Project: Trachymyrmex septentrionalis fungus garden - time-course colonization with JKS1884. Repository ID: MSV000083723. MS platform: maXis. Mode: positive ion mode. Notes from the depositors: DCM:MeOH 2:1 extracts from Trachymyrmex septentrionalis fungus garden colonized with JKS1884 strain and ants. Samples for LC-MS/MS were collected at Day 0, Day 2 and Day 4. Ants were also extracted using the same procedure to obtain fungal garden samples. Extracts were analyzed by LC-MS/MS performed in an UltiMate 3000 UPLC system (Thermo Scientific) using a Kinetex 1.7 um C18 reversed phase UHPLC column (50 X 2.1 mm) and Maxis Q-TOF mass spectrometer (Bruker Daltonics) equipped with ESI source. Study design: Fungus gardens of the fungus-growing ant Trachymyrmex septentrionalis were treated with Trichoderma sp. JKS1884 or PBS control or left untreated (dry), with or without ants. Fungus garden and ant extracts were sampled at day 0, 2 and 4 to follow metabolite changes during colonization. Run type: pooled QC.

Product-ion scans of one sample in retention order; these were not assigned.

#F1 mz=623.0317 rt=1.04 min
Abundant: 477.9889 540.0061 623.0327
Less abundant: 331.9526 351.9592 393.9708 413.9762 415.9722 455.9868 475.9930 541.0090 558.0179
Low abundance: 269.9384 289.9416 329.9584 353.9531 391.9745 457.9852 559.0189

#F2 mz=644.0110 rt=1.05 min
Abundant: 602.0216 644.0103
Less abundant: 538.0115 582.0269 603.0136 604.0328
Low abundance: 193.9736 221.1492 223.9664 227.9666 268.9613 333.9237 451.0608 455.9450 456.9856 482.7826 487.0014 518.0011 597.9609 619.9612

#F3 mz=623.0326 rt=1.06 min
Abundant: 477.9875 540.0058 558.0151 623.0322
Less abundant: 331.9537 351.9588 393.9691 413.9758 415.9713 455.9863 475.9931 541.0080
Low abundance: 125.9954 269.9360 289.9422 290.9284 291.9402 353.9535 457.9835 559.0198

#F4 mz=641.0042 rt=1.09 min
Abundant: 602.0192
Less abundant: 603.0178 641.0057
Low abundance: 247.0278 253.0817 287.9641 343.1793 417.9859 455.9823 490.2144 493.0844 539.9825 582.0126 600.5558 607.1137

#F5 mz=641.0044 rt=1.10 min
Abundant: 602.0188
Less abundant: 329.0560 603.0285 622.0200 641.0020
Low abundance: 253.0266 475.9991 517.9987 540.0042 581.9603 582.0279 583.0220 602.9695

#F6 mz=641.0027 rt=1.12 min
Abundant: 602.0231
Less abundant: 540.0015 603.0179 641.0002
Low abundance: 126.0022 334.8937 405.1519 447.1142 518.0097 537.9982 604.0393 623.0486

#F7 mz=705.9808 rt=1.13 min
Abundant: 602.0251 644.0131 705.9810
Less abundant: 211.0644 582.0148 603.0377 685.9880
Low abundance: 311.9030 312.9861 351.9671 367.0218 524.9304 539.9982 597.9699 603.9692 604.0299 622.0399 643.9539 644.9415 646.0130 686.9695

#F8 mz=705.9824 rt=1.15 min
Abundant: 602.0168 644.0074 705.9899
Less abundant: 540.0148 603.0408 622.0159 645.0035
Low abundance: 142.9485 153.1662 266.9557 455.9822 535.1726 582.0208 601.9516 602.8987

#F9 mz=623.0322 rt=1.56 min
Abundant: 477.9890 540.0059 558.0174 623.0339
Less abundant: 331.9522 351.9587 393.9700 413.9778 415.9723 455.9867 475.9934 541.0093
Low abundance: 269.9358 287.9482 289.9426 291.9392 353.9547 395.9656 457.9848 478.9873

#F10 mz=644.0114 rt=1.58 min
Abundant: 602.0249 644.0095
Less abundant: 227.9249 518.0107 519.0144 541.9994 603.0185 603.0502
Low abundance: 271.9563 288.9905 296.8930 308.9550 344.9886 352.9548 359.2367 371.9923 451.9374 455.9911 507.0415 540.0147 582.0065 597.9732 618.9678 639.9667

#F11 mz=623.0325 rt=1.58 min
Abundant: 477.9890 540.0050 623.0320
Less abundant: 331.9534 351.9603 393.9704 413.9769 415.9725 455.9872 475.9930 541.0077 558.0154
Low abundance: 287.9474 289.9423 333.9493 457.9835 478.9893 559.0190

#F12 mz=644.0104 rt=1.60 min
Abundant: 602.0235 644.0096
Less abundant: 455.9956 517.9951 582.0209 603.0250 639.9561
Low abundance: 105.9866 188.0101 212.9239 309.9948 332.9557 333.9615 372.9670 393.9665 396.9658 397.1841 413.9774 415.9664 435.9793 436.9586 440.8682 445.1607 457.1767 472.2054 490.9621 520.0054 539.0149 540.0002 579.9466 595.9462 599.9429 619.9589 637.9691 640.9855

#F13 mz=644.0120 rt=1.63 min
Abundant: 602.0236 644.0092
Less abundant: 603.0449 639.9752
Low abundance: 123.9964 173.9681 202.9391 281.9408 311.9481 318.9473 352.9364 484.8117 517.9979 521.1719 538.0113 562.0096 582.0220 591.2957 601.9648 619.9863 622.0312 622.0771 637.9684 638.9776 640.9468 640.9980

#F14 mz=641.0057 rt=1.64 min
Abundant: 602.0217
Less abundant: 455.9814 582.0136 603.0303
Low abundance: 250.9605 601.9490 637.9691 641.0153

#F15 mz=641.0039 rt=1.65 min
Abundant: 602.0217
Less abundant: 582.0223 603.0289 641.0135
Low abundance: 126.0040 307.9567 331.2034 370.9995 373.9536 540.0008 543.0157 562.0231 582.0600 604.0273

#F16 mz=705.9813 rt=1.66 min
Abundant: 602.0233 644.0118 705.9833
Less abundant: 582.0139 622.0368 645.0267 685.9724 703.9825
Low abundance: 203.1072 413.9702 569.3331 595.9826 646.0383 678.0250 685.8957 687.9819

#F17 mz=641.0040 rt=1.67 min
Abundant: 602.0255
Less abundant: 517.9947 562.0073 582.0141 603.0303 637.9707
Low abundance: 257.1028 314.2043 398.9626 402.9482 537.9997 539.9996 541.0058 583.0283 601.9374 621.0784 622.0289 640.9961

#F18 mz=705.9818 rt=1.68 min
Abundant: 602.0220 644.0144 705.9871
Less abundant: 622.0319 645.0250 685.9951
Low abundance: 129.0440 221.0739 232.9267 277.1070 334.9565 397.0025 538.0228 549.1558 657.9883 686.9725

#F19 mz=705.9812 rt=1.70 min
Abundant: 602.0205 644.0104 705.9818
Less abundant: 497.2236 645.0238
Low abundance: 102.9679 103.0129 265.2569 338.2179 380.0467 417.9745 518.0015 523.0403 582.0042 582.0463 584.0319 601.7482 601.9551 603.0280 622.0365 637.2393 637.9683 643.9135 646.0185 660.1583 679.9714

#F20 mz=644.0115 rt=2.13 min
Abundant: 602.0234 644.0120
Less abundant: 290.0086 414.9578 455.9802 540.0066 542.0000 582.0250 639.9742
Low abundance: 209.0165 212.9059 269.9390 320.9815 329.9460 336.1092 477.9747 501.9951 518.0024 603.0258 622.0215 637.9736

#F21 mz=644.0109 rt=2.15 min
Abundant: 602.0164 644.0069
Less abundant: 517.9980 562.0159 582.0071 603.0287
Low abundance: 185.9794 233.0136 247.9281 252.9241 266.9277 371.9686 392.9516 398.9050 455.0446 500.0189 538.0045 540.0087 544.0107 579.9460 583.0256 622.0435 631.7367 637.9744

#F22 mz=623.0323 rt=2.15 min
Abundant: 477.9885 540.0055 558.0155 623.0323
Less abundant: 331.9538 351.9595 393.9701 413.9766 415.9709 455.9853 475.9929 541.0063
Low abundance: 289.9436 291.9380 353.9538 373.9627 395.9683 457.9840 478.9877 559.0191

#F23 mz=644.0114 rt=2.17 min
Abundant: 602.0246 644.0079
Less abundant: 393.9612 518.0023 601.9744 603.0159
Low abundance: 226.9550 248.9900 268.9796 274.9405 280.9445 289.9690 302.0479 310.9727 311.9535 332.2121 337.1957 370.9303 392.0033 392.9621 499.9936 534.7591 540.0135 562.0412 577.9614 582.0079 609.7391

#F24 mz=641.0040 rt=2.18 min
Abundant: 602.0227
Less abundant: 540.0089 603.0190 603.0569 641.0038
Low abundance: 288.9355 298.9903 311.1147 435.9805 499.9933 518.0035 523.9106 581.9661 582.0216 622.0372

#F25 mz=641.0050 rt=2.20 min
Abundant: 602.0258
Less abundant: 455.9735 603.0228
Low abundance: 355.0435 360.2779 374.0654 396.9206 412.9669 505.9185 538.0144 540.0302 563.0305 582.0038 601.8920 602.9906 622.0323 630.9816 637.9641

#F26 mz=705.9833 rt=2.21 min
Abundant: 602.0176 644.0133 705.9826
Less abundant: 643.9545 645.0293 646.0459 685.9701
Low abundance: 209.0753 314.2093 330.9477 335.1710 370.8110 437.2907 470.9255 479.0499 511.9565 578.8379 582.0064 603.0319 622.0248 623.0455 677.9835

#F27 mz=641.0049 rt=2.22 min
Abundant: 602.0256
Low abundance: 538.0178 540.0089 603.0197

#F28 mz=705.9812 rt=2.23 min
Abundant: 602.0222 644.0120 705.9824
Less abundant: 582.0131 622.0175 645.0104 685.9708
Low abundance: 150.9948 375.9106 450.8672 489.0542 603.0072 646.0251 704.0142

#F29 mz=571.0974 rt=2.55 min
Abundant: 301.0728
Less abundant: 293.0128 302.0759
Low abundance: 303.0705

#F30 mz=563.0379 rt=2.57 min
Abundant: 293.0126
Less abundant: 156.0123 279.0879 294.0155 295.0087 363.0090
Low abundance: 108.0482 204.0454 271.0301 344.9955

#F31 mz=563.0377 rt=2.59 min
Abundant: 293.0135
Less abundant: 156.0148 271.0322 294.0144 363.0094
Low abundance: 295.0088 311.0234

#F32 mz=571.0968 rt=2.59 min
Abundant: 301.0723
Less abundant: 293.0114 302.0747
Low abundance: 226.0241 303.0708

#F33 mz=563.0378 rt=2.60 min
Abundant: 293.0150
Less abundant: 156.0136 294.0200 363.0117
Low abundance: 295.0044 364.0082

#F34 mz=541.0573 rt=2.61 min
Abundant: 156.0148 271.0307
Less abundant: 108.0476
Low abundance: 116.0326 158.0083

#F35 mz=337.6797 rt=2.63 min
Abundant: 227.1020 244.1306
Less abundant: 130.0544 132.9651 143.1326 147.0779 170.1000 233.1312 261.1296
Low abundance: 115.0920 131.0553 143.1105 147.0496 169.0950 171.1141 188.0796 192.0918 199.1094 228.0959 245.0705 246.1331 265.9487 276.9450 279.0782 310.8666 311.0511 317.9685

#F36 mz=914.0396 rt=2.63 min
Abundant: 293.0134
Less abundant: 293.0894 294.0165 295.0058 503.4127 644.0281
Low abundance: 313.0218 332.2198 384.9275 468.9170 556.0154 617.0985 622.0492 653.4792 667.4201 832.8246

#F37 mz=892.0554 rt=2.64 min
Abundant: 156.0134 271.0339 622.0244
Less abundant: 157.0189 623.0374
Low abundance: 272.0338 273.0307

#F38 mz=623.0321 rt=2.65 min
Abundant: 477.9888 540.0052 558.0165 623.0315
Less abundant: 331.9534 351.9595 393.9690 413.9759 415.9723 455.9863 475.9920 541.0083
Low abundance: 269.9363 287.9503 289.9430 290.9289 329.9579 333.9489 353.9541 373.9630 395.9654 457.9832 478.9851 559.0191

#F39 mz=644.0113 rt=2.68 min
Abundant: 602.0259 644.0143
Less abundant: 415.9738 582.0229 603.0274 637.9724 639.9653
Low abundance: 209.0302 247.9365 290.0083 290.9310 297.1602 343.1074 381.1850 436.0455 455.9805 487.0913 498.0019 517.9995 522.0069 542.0094 557.1685 601.9470 622.0181 622.0648 636.0076 640.9869

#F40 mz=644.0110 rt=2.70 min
Abundant: 602.0259 644.0096
Less abundant: 582.0202 603.0270
Low abundance: 108.0029 168.0053 216.9666 318.0774 320.8782 339.9447 350.9395 373.9581 380.9154 414.9954 427.9756 454.9958 457.9826 517.9395 518.0109 518.9926 520.0162 538.0043 540.0060 562.0242 571.9626 597.9520 599.9510 604.0657 617.9437 619.9816 622.0367 631.0836
